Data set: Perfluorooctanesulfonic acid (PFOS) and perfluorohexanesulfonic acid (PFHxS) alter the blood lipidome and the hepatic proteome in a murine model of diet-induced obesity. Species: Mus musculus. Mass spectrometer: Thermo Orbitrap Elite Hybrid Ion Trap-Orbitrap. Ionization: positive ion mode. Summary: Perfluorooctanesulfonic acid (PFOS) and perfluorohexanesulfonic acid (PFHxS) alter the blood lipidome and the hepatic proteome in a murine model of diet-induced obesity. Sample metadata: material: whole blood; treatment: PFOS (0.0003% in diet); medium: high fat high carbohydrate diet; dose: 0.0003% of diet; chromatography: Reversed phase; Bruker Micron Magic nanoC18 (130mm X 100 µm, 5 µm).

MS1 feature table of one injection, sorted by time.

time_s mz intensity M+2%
636 469.329 1.8e3 -
636 436.879 1.5e3 -
636 447.346 1.0e3 -
638 533.191 1.8e3 -
638 419.316 1.4e3 -
639 850.251 2.8e3 43
641 507.083 2.4e3 -
641 550.217 1.9e3 -
642 464.143 8.1e3 -
642 414.270 5.3e3 -
644 392.288 1.9e3 -
647 371.315 2.9e3 -
647 523.132 2.1e3 -
647 481.154 1.2e3 -
650 509.874 1.0e3 -
650 618.830 9.5e2 -
654 394.082 3.3e3 -
656 687.200 1.6e3 -
659 459.172 1.3e3 -
662 850.250 3.6e3 -
662 816.214 1.7e3 -
662 817.212 1.5e3 -
666 476.199 1.2e3 -
666 555.173 9.5e2 -
679 374.080 1.3e3 -
682 522.113 1.6e3 -
682 464.150 9.6e2 -
688 430.888 1.7e4 75
688 434.882 5.5e3 -
688 456.864 2.2e3 -
689 452.870 7.2e3 -
689 428.891 7.1e3 -
689 454.867 5.8e3 -
689 450.873 2.9e3 -
689 436.879 1.3e3 -
697 816.215 1.3e3 -
699 350.987 1.1e3 -
704 465.143 2.2e3 -
712 376.899 1.2e3 -
719 361.032 1.0e3 -
725 447.123 6.0e3 -
725 432.090 1.2e3 -
730 430.888 1.3e4 80
730 452.870 5.9e3 -
730 428.891 5.8e3 -
730 454.867 4.4e3 -
730 450.873 2.7e3 -
730 456.864 1.7e3 -
755 850.251 4.3e3 -
755 815.214 3.1e3 67
763 363.069 3.0e3 -
773 430.888 2.2e4 83
773 428.891 1.1e4 -
773 452.870 1.1e4 -
773 454.867 8.7e3 -
773 434.882 7.6e3 -
773 450.873 4.9e3 -
773 456.864 3.9e3 -
773 436.879 1.9e3 -
773 469.329 1.7e3 -
773 394.301 1.7e3 -
777 463.146 1.2e4 -
782 815.214 2.5e3 -
782 816.214 2.3e3 -
788 395.062 1.1e3 -
791 758.221 2.7e3 -
792 430.888 1.4e4 87
792 428.891 6.7e3 -
792 452.870 6.5e3 -
792 454.867 5.3e3 -
792 434.882 5.2e3 -
792 450.873 2.9e3 -
792 456.864 2.1e3 -
792 436.879 1.3e3 -
793 358.071 1.7e3 -
804 452.870 4.1e3 -
804 454.867 2.7e3 -
804 471.096 1.1e3 -
824 430.888 1.6e4 -
824 432.885 1.4e4 -
824 428.891 7.4e3 -
824 452.870 5.4e3 -
824 434.882 5.2e3 -
824 454.867 5.0e3 -
824 450.873 2.8e3 -
824 456.864 1.7e3 -
824 436.879 1.4e3 -
838 469.329 1.3e3 -
852 369.129 1.9e3 -
866 452.870 2.8e3 -
866 470.098 2.6e3 -
866 450.873 1.5e3 -
866 456.864 1.1e3 -
868 430.888 8.2e3 83
868 428.891 4.1e3 -
868 434.882 3.1e3 -
868 454.867 2.5e3 -
868 358.071 1.4e3 -
877 466.141 9.8e2 -
893 407.096 3.4e3 -
897 815.214 2.8e3 -
901 374.102 1.5e3 -
903 430.888 7.2e3 -
903 428.891 3.6e3 -
903 452.870 2.8e3 -
903 434.882 2.5e3 -
904 450.873 1.2e3 -
904 544.118 9.8e2 -
927 974.813 1.0e3 -
949 428.891 2.7e3 -
964 838.838 2.3e3 -
964 872.818 1.2e3 -
972 430.888 1.7e4 81
972 428.891 8.0e3 -
972 434.882 6.0e3 -
972 452.870 5.2e3 -
972 454.867 4.2e3 -
972 450.873 2.7e3 -
972 436.879 1.2e3 -
984 923.815 1.7e3 -
988 736.843 1.7e3 -
991 451.122 4.1e3 -
991 452.870 3.3e3 -
991 350.187 1.5e3 -
994 917.798 1.4e3 -
995 669.173 2.8e3 -
996 968.796 1.1e3 -
998 572.845 9.6e2 -
1032 815.214 3.3e3 37
1032 759.222 2.4e3 -
1032 743.193 1.4e3 -
1035 389.178 5.8e3 -
1035 787.841 2.5e3 -
1035 367.196 1.2e3 -
1042 452.870 3.8e3 -
1042 454.867 3.2e3 -
1042 450.873 2.0e3 -
1050 358.071 1.1e3 -
1051 350.186 4.4e3 -
1054 481.834 9.7e2 -
1055 535.143 2.1e3 -
1055 374.102 1.4e3 -
1057 696.846 4.0e3 -
1057 509.874 1.3e3 -
1059 702.863 2.5e3 -
1059 653.142 1.2e3 -
1061 430.888 1.2e4 -
1061 432.885 1.1e4 -
1061 428.891 6.0e3 -
1061 434.882 3.8e3 -
1061 452.870 3.6e3 -
1061 454.867 3.3e3 -
1061 450.873 2.3e3 -
1061 469.329 1.3e3 -
1061 456.864 1.3e3 -
1061 394.301 1.2e3 -
1065 393.209 8.1e3 -
1065 495.148 2.6e3 -
1068 582.103 1.0e3 -
1071 430.888 1.2e4 85
1071 428.891 5.8e3 -
1071 434.882 3.9e3 -
1072 815.214 1.5e3 -
1072 436.879 1.2e3 -
1072 358.207 1.2e3 -
1074 363.162 5.3e3 -
1085 428.891 6.0e3 -
1085 452.870 3.3e3 -
1085 450.873 1.7e3 -
1085 456.864 1.3e3 -
1086 454.867 2.6e3 -
1095 816.215 1.3e3 -
1102 433.204 1.9e4 -
1102 411.223 5.9e3 -
1102 428.249 3.1e3 -
1110 539.267 9.7e2 -
1113 371.227 1.7e4 -
1113 388.254 1.6e4 -
1115 453.231 1.4e3 -
1115 448.275 1.1e3 -
1116 781.824 2.2e3 -
1116 832.821 2.0e3 -
1125 560.871 3.6e3 -
1125 651.866 3.1e3 -
1125 566.888 2.9e3 -
1125 579.169 2.6e3 -
1125 557.187 1.2e3 -
1125 552.232 1.2e3 -
1128 515.891 3.0e3 -
1128 449.121 1.3e3 -
1132 437.236 1.5e4 -
1132 539.174 4.1e3 -
1132 517.193 2.0e3 -
1132 512.237 1.9e3 -
1132 533.158 1.3e3 -
1132 433.284 9.9e2 -
1135 407.189 4.2e3 -
1135 393.209 2.7e3 -
1135 452.870 1.9e3 -
1137 402.233 2.1e3 -
1137 385.207 1.2e3 -
1140 411.223 1.5e3 -
1141 433.204 4.4e3 -
1143 607.210 1.7e3 -
1148 583.293 9.8e2 -
1149 376.899 1.5e3 -
1153 430.888 1.2e4 84
1153 428.891 6.9e3 -
1153 434.882 3.9e3 -
1153 452.870 3.4e3 -
1153 371.316 2.7e3 -
1153 454.867 2.2e3 -
1153 392.288 1.7e3 -
1153 394.301 1.7e3 -
1153 450.873 1.6e3 -
1153 469.329 1.4e3 -
1153 456.864 1.2e3 -
1153 436.879 1.1e3 -
1153 537.858 9.7e2 -
1154 430.914 5.1e3 -
1154 424.897 1.5e3 -
1159 455.249 1.4e4 5
1159 472.275 1.2e4 -
1160 379.916 1.5e3 -
1160 464.894 1.1e3 -
1167 415.254 1.7e4 -
1173 377.145 1.7e3 -
1173 399.127 1.1e3 -
1177 645.849 2.9e3 -
1180 596.258 2.2e3 -
1180 627.838 1.1e3 -
1181 623.196 5.0e3 -
1181 601.214 3.0e3 -
1181 618.240 1.1e3 -
1186 431.892 1.2e3 -
1188 583.201 4.5e3 -
1188 556.263 2.5e3 -
1188 561.219 1.7e3 -
1188 920.858 1.0e3 -
1191 428.891 4.3e3 -
1191 429.233 1.2e3 -
1191 578.245 1.0e3 -
1192 430.888 7.7e3 -
1192 432.885 7.0e3 47
1192 371.315 2.9e3 -
1192 452.870 2.0e3 -
1192 454.867 1.5e3 -
1192 436.879 1.2e3 -
1192 450.873 1.1e3 -
1192 531.892 1.0e3 -
1194 451.215 3.8e3 -
1194 446.260 2.8e3 -
1194 392.288 1.6e3 -
1194 469.329 1.3e3 -
1194 627.320 1.2e3 -
1195 477.231 8.7e3 -
1198 455.249 3.7e3 -
1200 472.275 2.2e3 -
1202 478.234 1.9e3 -
1202 605.338 1.0e3 -
1205 596.132 1.9e3 -
1205 374.102 1.2e3 -
1208 537.230 1.2e3 -
1208 657.232 1.0e3 -
1210 536.327 1.3e3 -
1210 541.283 1.2e3 -
1212 815.214 1.6e3 -
1217 459.280 2.1e4 -
1224 452.881 3.0e3 -
1224 730.826 1.4e3 -
1224 600.869 1.1e3 -
1227 662.266 2.4e3 -
1227 419.316 1.3e3 -
1227 671.346 1.2e3 -
1228 667.221 9.4e3 -
1228 640.284 4.9e3 -
1228 645.240 4.1e3 -
1228 623.258 1.8e3 -
1228 661.205 1.2e3 -
1228 657.311 1.1e3 -
1231 654.125 1.1e3 -
1236 600.290 3.3e3 -
1236 605.245 2.9e3 -
1236 627.226 2.9e3 -
1236 622.271 1.4e3 -
1236 583.263 1.2e3 -
1239 495.241 2.7e3 -
1239 490.286 2.4e3 -
1239 621.210 9.7e2 -
1240 816.214 1.2e3 -
1241 473.259 1.4e3 -
1244 516.301 4.3e3 -
1244 381.022 3.8e3 -
1244 403.004 1.0e3 -
1246 499.275 4.9e3 -
1251 581.257 1.6e3 -
1254 430.888 8.8e3 -
1254 432.885 7.4e3 43
1254 428.891 4.5e3 -
1254 452.870 2.2e3 -
1255 580.354 1.1e3 -
1258 358.071 1.4e3 -
1258 715.372 1.3e3 -
1258 541.262 1.2e3 -
1258 399.199 1.2e3 -
1258 442.301 1.1e3 -
1258 421.204 9.7e2 -
1266 710.417 1.1e3 -
1269 711.248 5.2e3 -
1269 706.292 4.8e3 -
1269 701.337 2.4e3 -
1269 367.119 1.5e3 -
1272 689.266 3.5e3 -
1272 872.817 1.0e3 -
1274 684.311 5.0e3 -
1274 667.284 2.1e3 -
1276 601.087 1.4e3 -
1278 454.867 2.8e3 -
1278 452.870 2.4e3 -
1278 627.289 1.2e3 -
1281 593.158 2.0e4 30
1281 644.316 3.1e3 -
1284 534.312 3.7e3 -
1284 539.267 3.1e3 -
1284 671.253 2.2e3 -
1284 666.297 1.9e3 -
1284 649.271 1.6e3 -
1284 517.286 1.5e3 -
1286 521.135 1.8e4 -
1289 543.301 1.1e4 -
1289 560.328 1.1e4 -
1289 625.283 1.9e3 -
1289 624.380 1.5e3 -
1292 453.344 1.5e3 -
1295 430.888 8.9e3 85
1295 428.891 4.0e3 -
1295 434.882 3.6e3 -
1295 452.870 3.4e3 -
1295 454.867 3.2e3 -
1295 450.873 1.4e3 -
1295 580.123 1.3e3 -
1295 389.251 1.1e3 -
1295 456.864 1.0e3 -
1297 596.154 2.3e3 -
1297 759.398 1.4e3 -
1297 469.329 1.3e3 -
1297 754.443 1.1e3 -
1297 585.288 1.0e3 -
1306 405.210 9.9e2 -
1310 755.274 3.4e3 -
1310 745.363 2.0e3 -
1310 402.216 1.5e3 -
1311 728.337 4.1e3 -
1311 389.132 2.6e3 -
1311 750.319 2.6e3 -
1311 733.292 2.3e3 -
1311 711.310 1.0e3 -
1313 391.225 1.2e3 -
1320 578.338 2.7e3 -
1320 688.342 1.8e3 -
1320 583.293 1.7e3 -
1320 561.312 1.4e3 -
1320 668.406 1.2e3 -
1320 374.102 1.1e3 -
1323 464.894 1.2e3 -
1324 604.354 2.1e4 -
1324 587.327 1.5e4 6
1324 521.257 1.1e4 -
1324 499.275 7.8e3 -
1324 477.230 5.5e3 -
1324 455.249 4.5e3 -
1324 669.309 2.4e3 -
1324 433.204 1.8e3 -
1324 394.301 1.7e3 -
1324 606.360 1.5e3 -
1324 798.469 1.1e3 -
1328 454.970 1.5e3 -
1328 353.040 9.6e2 -
1332 485.043 2.3e3 -
1332 386.015 2.3e3 -
1332 357.062 2.2e3 -
1332 352.981 1.7e3 -
1332 387.023 1.4e3 -
1332 417.210 1.4e3 -
1332 629.314 1.2e3 -
1333 415.254 9.8e2 -
1335 459.280 1.7e3 -
1335 359.240 1.0e3 -
1335 395.048 9.5e2 -
1337 421.751 2.3e3 -
1337 413.207 1.9e3 -
1337 432.742 1.6e3 -
1337 435.722 1.4e3 -
1337 350.987 1.3e3 -
1337 486.190 1.2e3 -
1337 381.188 9.9e2 -
1337 359.058 9.9e2 -
1337 430.265 9.8e2 -
1337 365.136 9.6e2 -
1338 624.236 1.9e3 -
